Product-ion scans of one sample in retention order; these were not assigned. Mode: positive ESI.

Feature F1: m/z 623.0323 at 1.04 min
289.9439(58); 331.9523(86); 351.9589(85); 393.9704(213)
413.9775(138); 415.9718(132); 455.9847(159); 457.9828(59)
475.9937(233); 477.9898(340); 540.0056(938); 541.0075(117)
558.0158(297); 623.0316(999)

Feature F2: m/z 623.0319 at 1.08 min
289.9428(73); 331.9544(127); 351.9594(91); 393.9694(240)
413.9758(165); 415.9713(139); 455.9859(229); 457.9825(70)
475.9924(230); 477.9882(403); 540.0052(999); 541.0084(135)
558.0166(363); 623.0322(972)

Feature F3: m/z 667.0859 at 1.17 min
393.9790(57); 540.0077(111); 621.9432(38); 622.0330(999)
623.0342(197)

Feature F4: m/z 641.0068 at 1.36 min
279.0414(430); 359.9865(443); 370.9507(360); 401.9547(373)
448.7492(335); 562.9959(360); 602.0260(999); 637.9648(411)
641.0088(354)

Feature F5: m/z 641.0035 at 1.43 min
179.0692(244); 202.9911(321); 272.9671(240); 538.0086(276)
602.0329(999)

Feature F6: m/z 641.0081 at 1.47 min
243.9906(236); 393.1375(288); 470.8617(266); 502.1653(240)
504.8560(414); 580.9091(270); 602.0250(999); 603.0139(497)
641.0019(471)

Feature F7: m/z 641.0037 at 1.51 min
193.0250(176); 218.0246(152); 224.0814(163); 277.9842(210)
300.8693(205); 505.0812(146); 546.0959(163); 602.0250(999)
603.0203(266)

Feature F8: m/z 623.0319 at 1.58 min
289.9439(69); 331.9536(135); 351.9591(95); 393.9702(235)
413.9778(152); 415.9726(142); 455.9869(188); 457.9835(76)
475.9931(227); 477.9884(394); 540.0057(999); 541.0081(117)
558.0164(351); 623.0319(943)

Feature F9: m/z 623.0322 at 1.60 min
289.9429(75); 331.9530(129); 351.9587(92); 393.9701(243)
413.9777(162); 415.9714(144); 455.9875(209); 457.9815(62)
475.9938(236); 477.9893(407); 540.0057(999); 541.0096(110)
558.0166(317); 623.0319(869)

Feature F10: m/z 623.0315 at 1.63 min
289.9435(66); 331.9528(123); 351.9597(92); 393.9701(216)
413.9759(139); 415.9723(140); 455.9863(214); 457.9826(61)
475.9930(251); 477.9882(392); 540.0053(999); 541.0070(111)
558.0178(317); 623.0330(902)

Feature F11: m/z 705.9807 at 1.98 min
321.0646(56); 354.0124(57); 391.9687(57); 443.0332(55)
582.0109(67); 598.8735(77); 602.0028(62); 602.0414(112)
603.0213(165); 611.9684(67); 622.0249(140); 644.0090(999)
645.0258(136); 685.9645(129)

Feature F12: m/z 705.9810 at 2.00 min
422.9711(75); 466.8318(56); 485.0161(59); 538.0009(65)
582.0254(144); 602.0268(165); 603.0043(81); 617.9427(62)
622.0328(238); 644.0109(999); 645.0089(135); 678.0115(86)
689.9445(75); 705.9800(210)

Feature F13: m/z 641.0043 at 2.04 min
175.0304(85); 244.1137(98); 313.2098(79); 429.1169(79)
454.9577(88); 477.8185(91); 487.9845(100); 511.9258(85)
522.1167(88); 562.0242(97); 569.9532(92); 582.0093(139)
599.9528(95); 602.0258(999)

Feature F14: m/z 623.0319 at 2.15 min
289.9448(81); 331.9537(140); 351.9586(95); 393.9701(226)
413.9763(158); 415.9702(141); 455.9872(190); 457.9815(68)
475.9926(226); 477.9878(381); 540.0046(999); 541.0093(124)
558.0157(354); 623.0327(899)

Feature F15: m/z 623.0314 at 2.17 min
289.9428(77); 331.9539(134); 351.9597(85); 393.9701(250)
413.9745(160); 415.9710(147); 455.9865(212); 457.9820(74)
475.9930(246); 477.9891(422); 540.0056(999); 541.0077(123)
558.0172(340); 623.0310(981)

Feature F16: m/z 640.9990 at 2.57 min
175.0327(109); 204.9870(96); 213.0337(96); 249.0737(112)
271.0723(117); 301.0746(134); 323.0547(109); 330.0651(89)
341.2062(105); 362.9874(102); 582.0292(115); 602.0196(999)
603.0018(94); 603.0445(125)

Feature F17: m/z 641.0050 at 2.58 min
290.9912(72); 323.0621(101); 354.1000(68); 478.0004(113)
518.0075(154); 539.9169(71); 549.0993(88); 582.0524(76)
601.9390(84); 602.0253(999); 603.0215(180); 637.9817(89)

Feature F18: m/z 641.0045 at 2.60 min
235.8732(108); 241.0154(98); 407.9610(91); 443.0168(93)
457.9917(116); 484.7635(101); 512.9686(123); 518.0031(100)
539.9935(138); 582.0145(123); 601.9702(161); 602.0256(999)
603.0421(158); 641.0095(186)

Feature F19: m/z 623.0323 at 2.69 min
289.9428(71); 331.9522(128); 351.9582(81); 393.9695(242)
413.9749(147); 415.9712(153); 455.9861(213); 457.9836(75)
475.9933(259); 477.9880(411); 540.0054(999); 541.0073(121)
558.0152(386); 623.0312(937)

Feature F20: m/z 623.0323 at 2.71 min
289.9436(79); 331.9529(127); 351.9603(89); 393.9704(243)
413.9767(162); 415.9731(160); 455.9867(202); 457.9848(61)
475.9940(235); 477.9883(396); 540.0060(999); 541.0078(108)
558.0168(356); 623.0317(883)

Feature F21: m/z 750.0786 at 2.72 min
129.0565(999); 130.0613(61); 131.0624(66); 314.8979(51)
396.1693(38); 418.8473(38); 427.2653(40); 499.0246(40)
510.8829(52); 558.9224(38); 602.0391(53); 622.0371(112)
633.5616(40); 644.0101(118)

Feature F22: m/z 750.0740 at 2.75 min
129.0333(130); 129.0557(999); 130.0565(65); 219.0690(66)
518.2222(66); 539.9973(73); 543.0335(74); 609.3088(75)
622.0296(142); 644.0069(74); 645.0182(63); 695.9189(71)
705.9899(70); 731.9578(72)

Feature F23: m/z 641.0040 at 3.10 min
147.0897(84); 222.8853(61); 300.9869(58); 358.1711(61)
458.0815(62); 518.0147(67); 540.1760(60); 582.0215(137)
601.9582(108); 602.0191(999); 602.9891(111); 603.0424(86)
632.2355(68); 640.9985(90)

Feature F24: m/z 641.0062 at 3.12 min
173.1375(69); 200.1424(90); 220.1358(75); 221.0780(71)
292.0100(86); 328.9956(74); 344.9624(86); 398.9436(71)
455.0091(78); 582.0172(95); 602.0237(999); 603.0335(157)
622.0345(82); 641.0027(162)

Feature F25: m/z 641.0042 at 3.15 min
157.0630(86); 254.0272(78); 364.1093(78); 387.8800(83)
407.1776(94); 540.0079(130); 541.9918(83); 562.0030(202)
582.0242(103); 602.0195(999); 603.0344(198); 606.1356(84)
606.1889(79); 640.9991(118)

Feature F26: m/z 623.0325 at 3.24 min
289.9432(81); 331.9532(147); 351.9594(97); 393.9703(254)
413.9765(161); 415.9714(139); 455.9868(216); 457.9844(64)
475.9931(229); 477.9887(403); 540.0062(999); 541.0089(122)
558.0159(366); 623.0312(941)

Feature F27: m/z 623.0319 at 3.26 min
289.9438(80); 331.9539(133); 351.9585(87); 393.9701(226)
413.9757(150); 415.9727(159); 455.9875(227); 457.9834(74)
475.9926(246); 477.9881(391); 540.0054(999); 541.0083(116)
558.0170(333); 623.0323(902)

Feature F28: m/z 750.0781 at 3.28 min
129.0545(999); 145.0935(55); 159.0730(112); 217.0827(64)
261.0926(62); 439.0197(58); 465.9326(75); 475.9870(72)
484.9064(61); 511.9771(72); 602.0358(109); 644.0116(106)
705.9977(125); 713.9521(66)

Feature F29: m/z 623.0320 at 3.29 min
289.9430(88); 331.9535(148); 351.9601(100); 393.9703(233)
413.9766(155); 415.9718(157); 455.9875(217); 457.9845(70)
475.9935(255); 477.9895(425); 540.0061(999); 541.0082(135)
558.0169(340); 623.0327(940)

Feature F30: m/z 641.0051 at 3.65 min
173.1309(101); 211.0694(82); 211.1534(100); 224.1229(88)
384.9907(88); 390.0058(84); 398.0419(85); 506.8852(85)
530.9360(81); 539.9945(130); 582.0123(98); 602.0256(999)
603.0216(423); 641.0107(133)

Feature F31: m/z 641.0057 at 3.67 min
125.9938(68); 164.0680(66); 169.1065(89); 281.9795(90)
402.9680(64); 452.8845(65); 453.9914(83); 538.0087(89)
539.9816(73); 582.0170(115); 602.0175(999); 603.0241(90)
622.0188(130); 641.0005(166)

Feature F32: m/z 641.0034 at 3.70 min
119.0897(80); 247.0884(132); 250.9298(84); 297.0530(80)
319.0491(79); 409.0649(84); 436.9336(82); 447.9896(82)
476.9833(86); 533.0054(100); 582.0146(189); 602.0136(999)
603.0079(110); 640.9963(137)

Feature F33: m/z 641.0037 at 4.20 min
187.0712(55); 224.9463(60); 254.9484(55); 268.1349(67)
272.9144(65); 319.0013(61); 353.1954(88); 438.9085(80)
540.0189(76); 598.2875(61); 601.9664(130); 602.0250(999)
603.0295(121); 603.9659(56)

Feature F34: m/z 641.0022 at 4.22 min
129.0502(96); 179.0822(129); 216.9767(120); 273.1352(96)
294.1791(127); 295.0131(135); 452.4313(101); 484.9996(116)
488.9817(101); 578.9650(96); 600.0279(104); 602.0202(999)
603.0259(188); 622.0240(102)

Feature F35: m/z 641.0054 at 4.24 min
216.0040(79); 269.9852(91); 369.1639(98); 439.1043(92)
441.9383(90); 484.9710(92); 518.0103(166); 519.0010(80)
557.0301(82); 582.0215(100); 602.0225(999); 603.0366(167)
619.9688(85); 641.0058(164)

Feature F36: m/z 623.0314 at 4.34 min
289.9430(82); 331.9532(132); 351.9612(84); 393.9696(244)
413.9754(157); 415.9719(157); 455.9876(206); 457.9837(77)
475.9920(256); 477.9894(412); 540.0049(999); 541.0082(127)
558.0164(332); 623.0313(852)

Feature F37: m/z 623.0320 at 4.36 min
289.9453(67); 331.9535(127); 351.9590(96); 393.9701(225)
413.9761(142); 415.9715(151); 455.9865(181); 457.9817(62)
475.9912(214); 477.9888(402); 540.0051(999); 541.0083(117)
558.0166(341); 623.0319(873)

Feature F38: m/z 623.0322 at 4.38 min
289.9434(76); 331.9535(135); 351.9590(95); 393.9698(237)
413.9752(145); 415.9711(149); 455.9871(201); 457.9828(79)
475.9927(256); 477.9882(389); 540.0059(999); 541.0082(111)
558.0164(338); 623.0313(892)

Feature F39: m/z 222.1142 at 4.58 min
122.0946(360); 133.0161(353); 135.0518(440); 140.9652(486)
166.9886(666); 167.9923(446); 174.9671(380); 191.0003(400)
191.9964(360); 197.0495(806); 207.0326(999); 207.1085(380)
215.0582(506)

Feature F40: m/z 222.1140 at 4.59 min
95.0579(313); 95.0916(313); 107.0566(333); 146.0751(294)
149.0248(421); 155.0188(323); 162.0080(362); 166.9839(387)
167.9969(485); 191.0094(617); 207.0304(999); 208.0353(421)
209.0192(367); 210.0166(284)

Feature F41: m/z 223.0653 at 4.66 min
141.0731(154); 149.0269(261); 151.0240(190); 167.9952(461)
168.9915(150); 169.0371(354); 182.0064(249); 191.0004(421)
193.1573(144); 196.0727(144); 207.0339(999); 209.0135(435)
213.0097(289); 214.9792(162)

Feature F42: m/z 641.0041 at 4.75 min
152.0225(133); 152.0803(122); 228.0510(99); 241.0446(106)
400.0175(117); 423.1458(106); 467.0393(124); 512.9760(113)
540.0388(138); 582.0166(235); 602.0277(999); 603.0305(187)
637.9828(207); 641.0009(343)

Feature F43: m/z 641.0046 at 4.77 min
155.1055(100); 187.1406(97); 256.1041(88); 256.8552(93)
325.0165(87); 455.9907(107); 521.0114(88); 533.9319(87)
542.0078(94); 582.0551(97); 602.0245(999); 603.0178(146)
637.9691(110); 640.9951(100)

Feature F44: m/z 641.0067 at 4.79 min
163.0337(101); 202.1275(105); 239.1286(109); 285.1115(115)
299.0634(101); 359.0034(134); 399.0164(99); 529.0264(99)
542.0086(94); 582.0117(190); 602.0195(999); 622.0272(99)
623.0335(97); 637.9699(113)

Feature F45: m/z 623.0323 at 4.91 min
289.9431(94); 331.9524(137); 351.9597(103); 393.9704(232)
413.9763(162); 415.9734(145); 455.9876(214); 457.9826(71)
475.9932(240); 477.9891(418); 540.0054(999); 541.0082(108)
558.0172(362); 623.0318(931)

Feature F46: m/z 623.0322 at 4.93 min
289.9445(80); 331.9539(127); 351.9590(94); 393.9697(265)
413.9771(163); 415.9721(134); 455.9864(194); 457.9829(70)
475.9927(243); 477.9885(397); 540.0056(999); 541.0093(116)
558.0163(337); 623.0317(959)

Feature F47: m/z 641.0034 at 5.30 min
217.0046(130); 265.0553(110); 319.3349(106); 335.0001(102)
341.1682(121); 386.8651(128); 394.2789(113); 434.1134(126)
518.0010(171); 540.0026(123); 602.0251(999); 603.0259(221)
617.9431(104); 639.2819(145)

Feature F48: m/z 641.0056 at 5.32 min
220.9787(133); 239.1342(249); 249.0192(157); 332.9637(191)
351.0213(140); 354.9763(140); 472.8850(174); 522.0227(133)
526.1082(133); 539.9984(162); 580.0162(159); 602.0167(999)
622.0273(145); 641.0026(222)

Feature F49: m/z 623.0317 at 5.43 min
287.9476(69); 289.9436(88); 331.9541(124); 351.9590(109)
393.9706(229); 413.9751(140); 415.9722(139); 455.9863(202)
475.9930(235); 477.9888(404); 540.0061(998); 541.0066(116)
558.0156(368); 623.0311(999)

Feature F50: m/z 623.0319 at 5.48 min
289.9413(69); 331.9543(105); 351.9600(111); 393.9691(241)
413.9764(164); 415.9718(149); 455.9874(211); 457.9823(64)
475.9936(221); 477.9888(376); 540.0062(999); 541.0079(126)
558.0167(357); 623.0311(853)

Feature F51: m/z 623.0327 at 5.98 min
289.9428(76); 331.9531(126); 351.9607(95); 353.9559(64)
393.9710(262); 413.9769(174); 415.9705(155); 455.9867(219)
475.9923(269); 477.9894(455); 540.0063(999); 541.0092(127)
558.0166(356); 623.0329(928)

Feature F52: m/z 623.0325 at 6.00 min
289.9435(106); 331.9539(131); 351.9590(96); 393.9700(237)
413.9768(166); 415.9719(150); 455.9872(221); 457.9828(70)
475.9933(240); 477.9890(420); 540.0054(999); 541.0110(120)
558.0157(338); 623.0330(923)

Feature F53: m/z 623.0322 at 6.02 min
289.9437(79); 331.9540(116); 351.9614(70); 393.9697(226)
413.9763(176); 415.9735(106); 455.9872(199); 457.9824(80)
475.9927(217); 477.9890(368); 540.0057(999); 541.0106(116)
558.0161(311); 623.0323(913)

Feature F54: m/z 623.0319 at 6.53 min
289.9435(69); 331.9533(128); 351.9583(93); 393.9705(232)
413.9758(145); 415.9709(151); 455.9861(181); 457.9813(65)
475.9918(239); 477.9879(383); 540.0060(999); 541.0106(119)
558.0180(308); 623.0311(871)

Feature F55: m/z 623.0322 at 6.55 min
289.9444(89); 331.9539(131); 351.9617(99); 393.9699(239)
413.9766(155); 415.9723(125); 455.9882(211); 457.9821(62)
475.9921(218); 477.9890(402); 540.0060(999); 541.0095(113)
558.0173(322); 623.0322(848)

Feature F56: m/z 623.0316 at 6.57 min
289.9441(80); 331.9543(138); 351.9594(92); 393.9693(214)
413.9757(163); 415.9717(164); 455.9854(200); 457.9828(79)
475.9920(236); 477.9894(411); 540.0055(999); 541.0070(110)
558.0163(346); 623.0325(916)

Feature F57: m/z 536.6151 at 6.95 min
109.1000(64); 157.0286(48); 175.1512(48); 215.0631(64)
238.9849(66); 257.0014(48); 269.0479(57); 282.2820(71)
284.3377(95); 315.1453(48); 333.1819(48); 438.1703(47)
487.3299(55); 536.6091(999)

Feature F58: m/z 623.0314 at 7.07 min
331.9525(117); 351.9598(95); 373.9637(60); 393.9704(248)
413.9781(150); 415.9720(172); 455.9841(227); 457.9818(76)
475.9939(260); 477.9883(406); 540.0060(999); 541.0090(120)
558.0164(392); 623.0320(990)

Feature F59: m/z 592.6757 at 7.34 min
203.0758(30); 203.1131(26); 208.1319(27); 281.2907(38)
309.3215(46); 313.2011(27); 313.2846(27); 333.3142(34)
413.2647(26); 505.3127(29); 589.4399(30); 590.5952(44)
590.6641(40); 592.6725(999)

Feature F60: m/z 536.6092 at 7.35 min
167.0691(22); 256.2693(25); 281.0923(28); 282.2791(34)
283.0353(30); 284.3339(86); 285.0028(66); 285.3315(20)
299.0587(38); 305.1987(21); 355.0617(44); 473.3584(22)
477.2420(23); 536.6078(999)

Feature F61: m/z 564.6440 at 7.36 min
111.1254(31); 123.1206(31); 137.0984(34); 149.0959(31)
189.0158(29); 267.2685(77); 268.2751(37); 292.9927(40)
310.3104(47); 321.1229(29); 448.3395(31); 471.3925(29)
487.3336(30); 564.6418(999)

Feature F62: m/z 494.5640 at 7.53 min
97.0682(35); 146.9857(39); 171.0250(33); 189.1602(38)
215.0322(33); 221.1019(35); 263.2292(38); 269.2904(41)
270.3150(159); 272.3174(34); 298.3449(43); 363.1852(34)
381.2960(42); 494.5629(999)

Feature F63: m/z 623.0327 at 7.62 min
289.9443(85); 331.9535(150); 351.9607(118); 393.9713(241)
413.9774(168); 415.9710(167); 455.9871(218); 457.9831(77)
475.9928(283); 477.9894(443); 540.0068(999); 541.0077(149)
558.0154(363); 623.0316(899)

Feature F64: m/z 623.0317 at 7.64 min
289.9427(88); 331.9530(122); 351.9592(114); 393.9700(228)
413.9750(157); 415.9723(136); 455.9856(238); 457.9814(74)
475.9923(289); 477.9880(449); 540.0051(999); 541.0094(120)
558.0164(319); 623.0314(947)

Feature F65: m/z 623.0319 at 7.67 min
289.9449(82); 331.9518(120); 351.9585(133); 393.9687(229)
413.9766(158); 415.9713(160); 455.9859(240); 457.9831(78)
475.9937(242); 477.9879(391); 540.0048(999); 541.0085(136)
558.0149(305); 623.0290(910)

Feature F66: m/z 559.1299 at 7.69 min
223.0660(106); 224.0661(78); 225.0452(180); 226.0419(71)
227.0433(134); 285.0076(78); 286.0082(65); 287.0090(117)
299.0638(67); 300.0621(123); 301.0588(120); 357.0663(150)
358.0692(56); 559.1296(999)

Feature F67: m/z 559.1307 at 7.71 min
223.0657(115); 224.0635(65); 225.0474(215); 226.0477(138)
227.0428(199); 285.0132(99); 286.0135(72); 287.0094(161)
299.0607(162); 300.0609(114); 301.0581(173); 355.0664(69)
357.0692(148); 559.1305(999)

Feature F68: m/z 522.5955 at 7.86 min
109.0729(39); 110.0378(60); 162.9089(35); 165.9274(40)
167.0573(105); 173.0260(37); 263.1338(38); 270.3140(48)
281.2904(41); 403.2603(39); 503.3503(40); 519.2446(46)
520.5892(126); 522.5935(999)

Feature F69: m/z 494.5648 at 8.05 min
138.9107(39); 165.0993(36); 177.0567(43); 194.1613(55)
197.2023(57); 270.3229(152); 271.3178(46); 307.2673(37)
351.1641(45); 435.9719(40); 440.8409(48); 475.4199(35)
492.4378(36); 494.5631(999)

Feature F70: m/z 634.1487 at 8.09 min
167.0605(67); 223.0655(145); 224.0652(80); 225.0452(76)
227.0485(74); 283.2685(98); 287.0072(111); 299.0693(98)
311.2948(72); 357.0595(92); 358.0727(98); 359.0638(169)
362.0311(72); 634.1533(999)

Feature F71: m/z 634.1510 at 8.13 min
167.0694(80); 223.0676(110); 225.0570(85); 227.0407(101)
285.0107(70); 299.0662(65); 301.0587(102); 309.2828(56)
329.2304(72); 357.0647(155); 358.0660(105); 359.0716(61)
375.0802(58); 634.1528(999)

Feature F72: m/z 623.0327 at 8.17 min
289.9436(94); 331.9524(135); 351.9579(86); 393.9707(216)
413.9746(169); 415.9704(162); 455.9870(209); 457.9826(67)
475.9922(228); 477.9892(389); 540.0057(999); 541.0091(130)
558.0141(341); 623.0321(856)

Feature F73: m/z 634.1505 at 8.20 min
223.0649(81); 225.0509(57); 286.0117(58); 287.0093(70)
299.0611(73); 300.0664(80); 301.0582(94); 302.0593(48)
356.0687(73); 357.0677(144); 358.0683(96); 359.0692(66)
361.0261(49); 634.1517(999)

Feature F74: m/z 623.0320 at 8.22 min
289.9424(76); 331.9536(118); 351.9585(85); 393.9702(184)
413.9762(130); 415.9711(155); 455.9878(199); 457.9821(72)
475.9920(239); 477.9903(397); 540.0063(999); 541.0079(97)
558.0182(368); 623.0333(969)

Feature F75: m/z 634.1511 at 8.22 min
223.0694(105); 225.0634(128); 283.2621(80); 285.0081(84)
286.9988(83); 300.0620(75); 301.0669(154); 302.0532(125)
303.0190(67); 329.2372(86); 355.0694(81); 356.0677(100)
357.0609(104); 634.1516(999)

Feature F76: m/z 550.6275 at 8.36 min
107.0892(33); 211.1023(48); 225.1512(36); 267.0068(31)
268.3037(71); 284.3246(34); 296.3303(97); 304.1228(31)
341.3075(42); 343.2284(35); 414.2433(33); 429.2599(32)
547.3950(34); 550.6248(999)

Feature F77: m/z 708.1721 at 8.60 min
223.0635(60); 225.0612(71); 285.0053(50); 287.0108(54)
299.0623(76); 301.0608(58); 355.0676(71); 356.0719(65)
357.0677(120); 358.0710(94); 359.0671(69); 360.0258(78)
361.0291(60); 708.1708(999)

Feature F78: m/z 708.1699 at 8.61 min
223.0645(64); 225.0451(40); 287.0098(44); 299.0616(102)
300.0630(55); 301.0607(86); 355.0691(59); 356.0698(94)
357.0698(113); 358.0687(103); 360.0285(51); 361.0228(85)
362.0249(47); 708.1716(999)

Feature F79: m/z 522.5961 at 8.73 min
140.1203(14); 149.0439(14); 239.2311(18); 247.2054(16)
268.2944(21); 270.3262(44); 271.3204(17); 298.3438(49)
307.0805(14); 480.2092(14); 519.4058(21); 520.5237(17)
520.5819(34); 522.5947(999)

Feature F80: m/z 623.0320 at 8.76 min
289.9440(63); 331.9532(111); 351.9595(94); 393.9695(271)
413.9771(172); 415.9721(113); 455.9863(217); 457.9837(63)
475.9940(229); 477.9895(401); 540.0065(999); 541.0086(117)
558.0172(329); 623.0328(861)

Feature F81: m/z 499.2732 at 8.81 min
109.0343(66); 118.0875(68); 132.9914(62); 139.0795(61)
149.1245(71); 151.1228(72); 154.9967(66); 160.0953(59)
171.0148(108); 223.1167(77); 240.1116(67); 269.2492(60)
496.5724(69); 499.2750(999)

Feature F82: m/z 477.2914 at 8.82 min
147.1232(52); 171.0169(103); 177.0114(36); 253.0029(33)
253.0442(999); 254.0460(124); 271.0535(70); 309.1032(323)
310.1071(111); 365.1684(114); 383.1816(34)

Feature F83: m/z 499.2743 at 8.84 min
135.1179(39); 156.9981(38); 171.0202(111); 173.1239(39)
192.9960(39); 207.1172(40); 207.2181(39); 311.1122(81)
331.2997(37); 373.3148(49); 417.3716(37); 445.8520(45)
497.3832(102); 499.2714(999)

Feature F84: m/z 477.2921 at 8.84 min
147.1180(55); 161.1394(37); 171.0184(105); 253.0430(999)
254.0477(156); 271.0531(79); 309.1053(460); 310.1079(125)
365.1651(127); 366.1687(30)

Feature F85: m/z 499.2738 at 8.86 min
111.0621(44); 121.0152(43); 133.0881(42); 137.0795(44)
155.0184(131); 156.0014(48); 171.0185(172); 173.0095(55)
217.1957(57); 247.2061(49); 334.2051(63); 455.3211(46)
497.3859(48); 499.2766(999)

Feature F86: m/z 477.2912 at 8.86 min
147.1178(38); 153.0781(34); 171.0198(38); 173.0129(52)
193.0828(32); 251.0448(35); 253.0068(42); 253.0432(999)
254.0457(153); 271.0556(111); 309.1060(500); 310.1054(85)
327.1196(35); 365.1700(113)

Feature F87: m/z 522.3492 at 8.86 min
163.0768(193); 163.1415(174); 178.0645(157); 184.8816(174)
186.0766(193); 225.0366(152); 253.0426(167); 279.1938(203)
366.1647(264); 465.3956(211); 481.3379(162); 483.3441(196)
519.4396(201); 520.5836(999)

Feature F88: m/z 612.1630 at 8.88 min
223.0654(789); 224.0649(99); 225.0444(798); 226.0462(129)
281.0511(145); 283.2643(202); 285.0096(210); 297.0870(98)
299.0617(999); 300.0633(316); 301.0616(247); 355.0693(569)
356.0710(172); 609.6801(95)

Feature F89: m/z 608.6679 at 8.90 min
223.0615(133); 225.0441(249); 255.2284(164); 267.2733(193)
283.2677(399); 296.3333(617); 297.3377(189); 299.0575(191)
310.3145(162); 323.3286(147); 352.3909(470); 373.0784(119)
606.6542(558); 608.6641(999)

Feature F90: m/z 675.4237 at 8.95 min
109.0974(91); 130.1657(65); 135.1149(78); 169.1702(76)
199.0742(65); 207.1115(65); 228.0171(71); 263.2220(71)
285.8086(69); 467.3758(68); 476.3966(70); 536.6130(69)
585.5209(77); 675.4219(999)

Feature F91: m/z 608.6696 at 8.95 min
255.2303(92); 283.2635(492); 284.2650(221); 296.3279(381)
297.3314(122); 310.3206(79); 323.3290(80); 324.3582(94)
352.3904(212); 353.3953(131); 590.6562(176); 606.6526(470)
606.6910(285); 608.6655(999)

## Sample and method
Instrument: impact
Run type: blank
Title: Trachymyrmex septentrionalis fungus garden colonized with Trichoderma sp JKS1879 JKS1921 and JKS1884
